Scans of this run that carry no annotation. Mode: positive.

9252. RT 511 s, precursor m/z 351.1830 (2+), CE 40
<x>61.029 67.055 69.071 73.029 81.070 90.977 91.039 95.086 97.029 133.035 139.042 175.045 217.055 270.157 270.659 282.905 300.956 303.216 319.194 321.227 337.205 351.182</x>
<rel_int>17 17 15 13 19 56 18 14 16 25 19 14 17 53 20 33 14 15 100 36 70 100</rel_int>

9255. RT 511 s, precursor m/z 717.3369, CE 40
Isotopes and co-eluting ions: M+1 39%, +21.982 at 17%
<x>98.976 110.975 112.991 131.002 143.002 149.012 158.996 170.997 177.008 191.024 201.007 219.018 261.027 293.054 300.951 311.065 319.194 321.049 437.097 455.107 619.471 717.342</x>
<rel_int>46 13 21 30 11 14 28 18 14 11 13 13 16 38 21 13 19 78 17 32 16 100</rel_int>

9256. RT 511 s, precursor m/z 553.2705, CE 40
<x>56.966 64.978 90.977 98.976 112.991 116.986 131.002 143.002 149.012 158.997 173.012 177.007 199.029 214.185 214.211 219.018 275.043 293.054 300.956 317.179 335.190 553.276</x>
<rel_int>6 4 5 30 26 8 16 5 5 21 4 9 7 27 6 4 15 26 8 47 7 100</rel_int>

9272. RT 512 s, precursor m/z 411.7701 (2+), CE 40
<x>71.074 81.070 86.097 125.000 163.015 180.958 184.074 216.581 319.195 320.198 321.210 322.213 337.205 338.209 339.221 340.224 351.221 353.236 502.329 503.333 504.344 505.348</x>
<rel_int>10 7 69 26 27 7 10 8 100 19 48 7 71 15 75 12 9 8 64 17 68 15</rel_int>

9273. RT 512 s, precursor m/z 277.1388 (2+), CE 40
<x>55.055 56.966 67.055 69.071 79.055 81.070 93.070 95.086 98.976 107.086 112.991 121.101 131.002 135.117 147.031 149.012 156.036 158.996 191.022 196.111 277.138 293.054</x>
<rel_int>4 5 10 4 8 10 9 9 6 5 4 5 27 4 13 20 8 4 5 9 100 5</rel_int>

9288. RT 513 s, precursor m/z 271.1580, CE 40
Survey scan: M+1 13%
<x>56.966 67.055 70.981 71.953 72.960 81.070 84.960 95.086 105.070 109.102 135.003 161.133 216.084 216.111 227.023 229.003 239.132 243.018 257.034 257.142 258.146 271.155</x>
<rel_int>37 2 2 8 3 2 4 2 2 2 19 1 4 5 2 2 10 2 4 100 7 9</rel_int>

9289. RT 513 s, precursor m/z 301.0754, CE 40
<x>214.979 245.078 301.079</x>
<rel_int>20 7 100</rel_int>

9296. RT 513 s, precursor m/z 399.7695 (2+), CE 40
<x>56.966 57.070 71.074 81.070 86.097 125.000 142.939 163.016 184.074 215.446 313.204 319.192 320.199 321.210 322.215 337.205 339.221 340.225 353.237 419.256 478.329 479.331</x>
<rel_int>21 7 9 9 57 19 31 25 8 25 14 12 10 63 10 9 100 18 8 7 96 31</rel_int>

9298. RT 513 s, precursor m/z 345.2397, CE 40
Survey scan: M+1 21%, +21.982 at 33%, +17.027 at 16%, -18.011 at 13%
<x>90.976 195.880 285.190 300.934 300.975 345.240</x>
<rel_int>1 1 1 1 6 100</rel_int>

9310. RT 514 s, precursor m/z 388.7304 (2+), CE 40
<x>73.047 105.070 106.074 136.931 154.941 172.952 197.985 210.968 228.979 300.975 317.178 319.195 356.071 357.068 357.148 371.256 388.733 453.173 454.172 455.187 471.182 473.198</x>
<rel_int>37 43 18 78 75 42 29 41 23 47 36 19 40 26 22 67 19 100 17 46 70 86</rel_int>

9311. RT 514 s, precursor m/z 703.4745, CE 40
<x>81.070 185.042 203.052 204.055 259.078 261.082 300.940 300.982 317.207 347.094 365.104 366.106 367.106 423.135 465.983 539.320 540.322 541.325 542.325</x>
<rel_int>3 4 13 4 9 4 8 15 5 5 7 12 10 6 4 22 30 100 8</rel_int>

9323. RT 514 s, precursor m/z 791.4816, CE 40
<x>67.055 69.071 81.070 85.029 86.097 87.944 93.071 95.086 124.938 176.993 198.974 216.987 300.937 300.985 301.212 365.102 397.816 461.203 511.292 535.289 577.232</x>
<rel_int>5 3 3 4 7 4 4 3 8 8 100 8 4 5 3 2 2 3 6 7 3</rel_int>

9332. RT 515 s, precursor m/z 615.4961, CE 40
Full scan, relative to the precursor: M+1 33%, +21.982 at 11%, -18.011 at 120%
<x>81.070 96.128 213.822 300.949 300.990 615.494</x>
<rel_int>4 3 46 11 6 100</rel_int>

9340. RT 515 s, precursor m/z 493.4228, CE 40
<x>64.948 76.973 86.097 90.977 104.107 125.000 158.964 177.827 184.074 220.935 260.061 270.052 288.885 288.922 289.927 300.946 300.987 356.911 357.146 461.288 463.301 493.423</x>
<rel_int>1 1 4 44 1 2 2 1 12 23 1 1 2 53 2 4 3 3 5 9 2 100</rel_int>

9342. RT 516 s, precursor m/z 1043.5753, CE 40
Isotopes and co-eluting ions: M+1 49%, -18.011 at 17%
<x>132.024 204.224 215.818 215.844 300.960 405.136 463.149 487.150 627.263 867.404 955.489 1025.566 1043.572</x>
<rel_int>13 12 100 25 33 13 13 11 13 23 78 17 42</rel_int>

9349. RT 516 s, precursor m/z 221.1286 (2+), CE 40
<x>58.066 74.061 90.977 96.081 138.091 148.076 160.075 221.129 300.972</x>
<rel_int>22 1 77 1 3 1 1 100 2</rel_int>

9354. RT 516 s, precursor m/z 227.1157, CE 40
<x>90.977 158.964</x>
<rel_int>100 18</rel_int>

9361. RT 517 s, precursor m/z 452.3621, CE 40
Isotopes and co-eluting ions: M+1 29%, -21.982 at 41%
<x>72.066 86.096 126.045 128.006 136.931 148.845 154.942 172.953 186.066 210.968 216.216 216.243 228.978 300.968 452.366</x>
<rel_int>1 1 1 1 3 1 3 3 3 1 4 4 1 2 100</rel_int>

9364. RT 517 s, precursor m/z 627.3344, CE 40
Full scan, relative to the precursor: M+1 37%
<x>91.063 105.081 185.042 203.053 300.968 300.999 347.164 465.281 466.288 627.332</x>
<rel_int>2 2 6 10 16 2 2 26 2 100</rel_int>

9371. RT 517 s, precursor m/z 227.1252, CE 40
<x>90.977 158.964 227.125</x>
<rel_int>100 18 13</rel_int>

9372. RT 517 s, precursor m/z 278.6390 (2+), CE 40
<x>56.966 80.948 81.070 84.960 86.097 104.107 112.991 129.525 138.530 148.532 149.023 157.538 158.928 184.074 201.046 219.057 232.928 240.099 250.939 269.634 278.639 317.179</x>
<rel_int>11 17 12 10 14 26 14 31 13 25 21 34 13 33 20 20 31 16 15 15 100 22</rel_int>

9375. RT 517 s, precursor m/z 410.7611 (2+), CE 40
<x>67.055 69.070 71.074 81.070 86.097 95.086 125.000 163.016 180.957 184.073 198.968 300.969 319.194 320.197 321.210 337.205 338.208 339.220 351.221 502.329 503.332 504.344</x>
<rel_int>5 5 7 7 51 5 17 19 5 6 6 5 100 6 29 72 5 47 7 70 7 45</rel_int>

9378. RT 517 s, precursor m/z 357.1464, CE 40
<x>55.055 73.047 75.044 90.977 91.058 93.054 107.052 215.169 215.208 220.910 220.935 261.768 262.140 269.980 270.977 287.007 288.885 288.922 289.927 300.964 321.240 357.147</x>
<rel_int>1 11 3 75 9 2 1 5 4 2 39 1 1 1 3 7 2 50 2 2 12 100</rel_int>

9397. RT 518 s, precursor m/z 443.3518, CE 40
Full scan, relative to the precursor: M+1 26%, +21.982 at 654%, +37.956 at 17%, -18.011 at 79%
<x>55.055 67.055 69.071 81.070 83.086 90.977 93.070 95.086 97.065 105.070 107.086 109.101 119.086 123.044 123.117 133.101 137.133 269.190 287.200 300.980 375.104 443.345</x>
<rel_int>8 12 11 30 9 17 9 25 10 8 14 21 12 15 9 9 8 10 14 15 13 100</rel_int>

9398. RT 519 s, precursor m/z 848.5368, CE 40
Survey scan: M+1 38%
<x>86.097 146.982 165.037 300.969 475.434 717.547 721.478 780.550</x>
<rel_int>34 58 12 54 11 12 23 100</rel_int>

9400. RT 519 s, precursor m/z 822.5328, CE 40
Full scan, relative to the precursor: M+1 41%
<x>71.073 86.097 162.956 237.056 300.938 300.986 426.952 639.484 763.469 822.536</x>
<rel_int>19 94 85 14 22 23 13 24 100 52</rel_int>

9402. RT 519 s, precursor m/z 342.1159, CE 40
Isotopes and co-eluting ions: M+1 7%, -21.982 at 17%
<x>84.882 90.977 181.050 239.730 283.264 300.940 300.983 342.116</x>
<rel_int>1 2 1 1 1 1 2 100</rel_int>

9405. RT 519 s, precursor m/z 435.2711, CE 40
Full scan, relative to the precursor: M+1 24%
<x>85.017 95.086 213.768 213.793 231.066 300.955 435.271</x>
<rel_int>1 1 19 2 1 5 100</rel_int>

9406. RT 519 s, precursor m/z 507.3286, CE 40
<x>62.982 67.055 79.055 81.070 83.011 86.097 90.977 98.984 104.107 111.042 111.978 127.036 155.068 171.063 184.074 243.120 300.954 335.257 359.181 381.186 421.217 507.336</x>
<rel_int>1 2 1 2 3 2 2 1 2 1 1 3 4 4 2 3 4 3 3 2 4 100</rel_int>

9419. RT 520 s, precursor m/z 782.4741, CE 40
<x>55.054 57.070 60.081 67.054 69.070 71.073 71.085 81.070 83.085 86.097 95.086 98.984 124.938 125.000 146.982 184.073 300.974 459.193 461.203 577.516 599.500 723.493</x>
<rel_int>2 3 3 2 2 4 2 3 2 33 4 2 3 17 21 100 3 2 4 2 10 11</rel_int>

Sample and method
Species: Triticum aestivum
Acquired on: Thermo Q Exactive HF-X Orbitrap
This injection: material: grain; extract: 80% methanol; strain: Zhoumai 22; method: positive polarity, C18; chromatography: Reversed phase; Thermo Hypersil GOLD C18 (100 x 2.1mm, 1.9um); cultivar: ZM22
Data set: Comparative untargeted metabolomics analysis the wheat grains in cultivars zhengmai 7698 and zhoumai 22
